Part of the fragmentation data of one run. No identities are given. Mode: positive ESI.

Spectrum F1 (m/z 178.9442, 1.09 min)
m/z	Rel. Int.
99.991	229
101.002	999
116.009	508
134.034	440
137.971	305

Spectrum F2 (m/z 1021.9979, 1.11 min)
m/z	Rel. Int.
520.487	408
546.090	219
673.718	197
684.689	255
686.732	204
723.957	146
769.601	146
789.959	277
799.751	153
836.593	168
842.262	226
846.015	241
856.042	182
866.070	175
942.843	197
942.989	292
943.977	999
944.169	124
944.985	372
945.028	168
946.015	219
1005.956	270

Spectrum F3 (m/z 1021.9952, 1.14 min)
m/z	Rel. Int.
101.004	511
103.064	449
439.055	240
440.495	170
451.761	263
519.443	271
794.744	170
817.562	155
892.004	240
913.183	287
925.972	201
941.914	77
943.982	999
944.249	132
944.992	426
945.075	209
945.258	139
945.925	77

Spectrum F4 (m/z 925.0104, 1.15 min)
m/z	Rel. Int.
236.953	25
238.951	30
249.934	33
291.916	26
319.938	34
321.933	70
433.957	49
451.953	30
453.960	45
454.940	28
471.968	25
545.963	41
565.971	63
566.945	27
657.961	27
677.979	91
789.980	151
790.997	63
808.009	28
886.419	27
922.011	999
923.013	360

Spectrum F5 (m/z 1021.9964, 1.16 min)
m/z	Rel. Int.
96.013	366
171.063	244
323.169	284
480.470	374
519.485	503
584.775	300
639.701	276
665.252	366
753.350	244
753.716	227
841.477	81
942.574	162
943.977	999
944.001	845
944.274	179
944.953	162
945.013	260
945.041	154
945.540	244
945.991	284
974.511	171
989.962	211

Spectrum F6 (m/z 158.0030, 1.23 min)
m/z	Rel. Int.
97.972	666
97.995	999
106.955	866
116.009	849
118.000	733
155.955	749

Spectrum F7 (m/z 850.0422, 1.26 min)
m/z	Rel. Int.
238.884	333
243.244	302
319.932	302
463.667	479
517.834	229
523.948	364
543.967	375
563.951	135
564.953	229
573.462	156
587.884	104
592.753	198
640.391	416
655.973	260
664.760	177
675.979	531
808.006	999
809.008	270

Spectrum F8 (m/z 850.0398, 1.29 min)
m/z	Rel. Int.
167.941	305
247.935	156
420.942	169
452.938	117
502.826	208
526.951	260
544.966	78
569.461	195
583.982	246
648.202	123
673.130	130
675.984	208
686.753	143
696.037	182
696.967	182
790.995	169
806.616	324
808.000	999
808.075	182
808.449	58
809.468	91
809.995	162

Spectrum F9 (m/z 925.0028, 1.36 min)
m/z	Rel. Int.
245.936	39
247.935	36
258.990	30
299.919	25
318.922	27
321.929	32
433.933	49
453.943	34
484.006	26
543.951	27
545.945	30
565.967	68
566.941	28
677.975	174
678.981	39
789.990	135
791.006	44
922.007	999
922.210	37
922.758	30
923.017	327
923.113	50

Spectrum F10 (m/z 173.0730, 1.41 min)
m/z	Rel. Int.
98.975	478
116.928	298
134.943	999
138.870	553
149.944	414
156.963	446

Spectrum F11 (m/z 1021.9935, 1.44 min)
m/z	Rel. Int.
618.679	145
679.688	324
727.663	307
812.704	222
855.978	282
859.832	188
886.419	290
943.994	999
945.002	410
945.981	461
946.030	154
950.940	137
1005.982	248

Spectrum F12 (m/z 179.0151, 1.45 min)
m/z	Rel. Int.
101.003	999
158.962	317

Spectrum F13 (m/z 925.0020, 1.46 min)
m/z	Rel. Int.
125.994	26
291.946	28
298.922	24
318.958	27
321.927	45
366.437	25
411.937	34
433.947	23
533.564	23
544.014	23
565.959	57
646.217	25
657.968	25
677.977	135
678.941	29
679.977	24
752.684	25
789.989	166
790.969	40
807.970	29
922.010	999
923.016	353

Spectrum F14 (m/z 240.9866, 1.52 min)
m/z	Rel. Int.
101.951	999
118.944	333
131.971	460
143.076	382
168.080	333
180.980	353
196.023	343
217.900	206

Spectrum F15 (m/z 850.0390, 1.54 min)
m/z	Rel. Int.
351.893	411
431.927	353
460.979	302
483.940	319
527.795	193
528.797	235
563.993	302
564.092	160
567.373	361
569.498	143
580.988	277
637.714	336
655.988	218
670.096	201
675.993	185
694.003	369
805.790	151
807.990	999
808.069	311
808.991	185
810.016	277
833.074	260

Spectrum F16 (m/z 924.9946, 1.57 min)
m/z	Rel. Int.
119.012	28
141.083	28
247.936	49
247.966	28
250.920	52
319.941	39
321.265	30
321.932	42
341.940	33
426.300	29
545.945	30
565.964	55
583.726	30
657.985	28
677.978	96
678.978	37
789.992	107
790.997	86
861.385	35
922.008	999
922.334	28
923.011	359

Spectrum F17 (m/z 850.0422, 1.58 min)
m/z	Rel. Int.
125.974	408
141.847	54
289.039	54
340.911	54
352.266	161
446.169	398
502.897	54
504.684	269
515.974	440
543.978	548
593.417	333
631.712	365
632.723	376
655.086	333
662.667	290
678.977	430
723.004	398
752.978	279
808.000	655
808.018	999
808.997	365
812.822	344

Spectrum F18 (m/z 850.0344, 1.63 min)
m/z	Rel. Int.
183.146	52
327.726	479
351.258	52
451.960	312
451.989	135
472.900	375
495.768	406
543.958	520
545.839	281
554.748	208
627.672	416
648.769	333
656.467	125
658.427	94
714.871	333
806.977	468
807.999	999
808.963	656
809.008	198
812.006	156

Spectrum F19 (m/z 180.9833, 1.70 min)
m/z	Rel. Int.
97.970	999
101.003	327
102.634	121
128.471	60
129.080	388

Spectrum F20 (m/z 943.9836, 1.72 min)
m/z	Rel. Int.
123.936	289
255.927	111
451.482	999
458.836	577
484.580	111
492.220	777
506.761	466
533.642	111
583.741	511
609.839	511
617.744	289
628.719	444
702.795	799
893.806	111
903.053	710
939.948	200

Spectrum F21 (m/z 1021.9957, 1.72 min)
m/z	Rel. Int.
158.972	361
340.913	295
505.964	247
535.750	304
570.777	304
607.772	257
637.684	409
641.051	352
716.852	257
729.747	314
733.359	371
772.010	304
834.017	285
902.006	314
943.631	361
943.957	676
944.006	999
945.019	257
949.418	276
993.942	371
1005.938	352
1021.997	428

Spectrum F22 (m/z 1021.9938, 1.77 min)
m/z	Rel. Int.
100.998	125
253.060	132
267.027	197
270.984	97
477.822	132
479.568	129
640.668	97
684.887	97
717.770	104
729.076	107
730.791	143
862.256	143
876.787	43
922.046	104
943.858	43
943.991	999
944.200	82
944.970	122
945.011	143
945.987	122
946.477	100
1008.705	47

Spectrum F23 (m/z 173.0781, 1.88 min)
m/z	Rel. Int.
116.934	372
138.953	999
156.978	441

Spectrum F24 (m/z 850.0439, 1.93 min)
m/z	Rel. Int.
227.920	279
252.089	115
316.888	557
331.726	384
331.995	125
359.924	221
425.790	279
451.947	346
513.829	327
543.972	471
563.978	259
595.023	250
599.064	432
606.070	240
615.875	221
631.722	230
658.702	240
675.982	365
808.003	999
808.989	490
810.498	144
842.695	259

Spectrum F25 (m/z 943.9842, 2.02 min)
m/z	Rel. Int.
225.092	967
402.702	396
451.478	634
487.990	476
507.505	650
515.793	412
530.942	634
568.772	523
604.650	492
606.610	634
674.685	571
677.283	586
686.346	190
710.785	492
737.716	396
756.752	476
767.742	476
789.971	333
795.030	349
826.006	492
835.420	349
943.972	999

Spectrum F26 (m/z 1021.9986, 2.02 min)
m/z	Rel. Int.
132.992	494
176.025	55
508.725	450
581.920	274
598.957	307
639.123	99
763.787	318
779.811	593
854.669	154
871.497	428
922.010	571
934.191	230
943.987	999
944.047	362
945.019	241
945.093	241
946.134	176
974.281	110

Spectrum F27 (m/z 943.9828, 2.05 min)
m/z	Rel. Int.
242.921	198
427.793	465
442.481	425
507.447	148
545.928	287
624.793	415
642.312	218
666.634	237
749.286	287
774.634	158
789.999	99
813.152	267
832.374	49
914.206	297
943.988	999

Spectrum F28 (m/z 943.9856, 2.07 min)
m/z	Rel. Int.
471.006	455
624.738	168
740.252	129
740.675	168
741.005	99
762.132	376
786.232	49
820.159	455
877.370	366
920.480	237
943.988	999

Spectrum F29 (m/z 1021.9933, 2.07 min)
m/z	Rel. Int.
115.153	43
416.065	43
551.686	410
573.643	256
686.340	154
709.777	256
729.854	256
757.869	299
833.683	316
940.051	205
943.967	734
944.010	999
944.071	239
944.989	213
945.031	384
949.233	205
1011.949	213

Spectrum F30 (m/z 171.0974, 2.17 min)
m/z	Rel. Int.
128.988	266
133.979	999
138.947	489

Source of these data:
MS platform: maXis
Method: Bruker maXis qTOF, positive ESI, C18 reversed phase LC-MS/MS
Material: natural product library compound MLS001157935
Run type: standard
Title: NIH Natural Products Library
Repository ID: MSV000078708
